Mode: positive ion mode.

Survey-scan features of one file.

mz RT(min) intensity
556.463 17.30 1.9e2
656.580 17.31 2.1e2
603.553 17.31 1.9e2
610.614 17.32 2.3e2
551.521 17.32 2.1e2
507.455 17.33 2.0e2
612.532 17.33 2.0e2
526.525 17.33 2.0e2
608.598 17.34 3.4e2
628.556 17.34 2.3e2
401.288 17.34 1.7e2
640.566 17.34 1.7e2
586.516 17.35 2.1e2
466.429 17.35 2.0e2
419.330 17.35 1.8e2
518.461 17.36 2.2e2
699.589 17.36 1.9e2
531.441 17.36 1.9e2
509.470 17.37 1.9e2
702.541 17.37 1.7e2
396.339 17.39 1.9e2
542.443 17.39 2.0e2
816.631 17.40 2.2e2
650.641 17.40 2.2e2
600.540 17.40 1.9e2
615.523 17.40 1.8e2
648.630 17.41 2.4e2
589.537 17.41 1.8e2
564.539 17.42 4.0e2
605.565 17.42 2.1e2
607.584 17.42 1.9e2
772.608 17.43 2.7e2
596.595 17.43 2.6e2
772.603 17.44 2.6e2
577.537 17.44 2.1e2
523.496 17.45 2.1e2
603.542 17.45 1.9e2
533.475 17.45 1.8e2
728.588 17.45 3.4e2
586.508 17.45 2.4e2
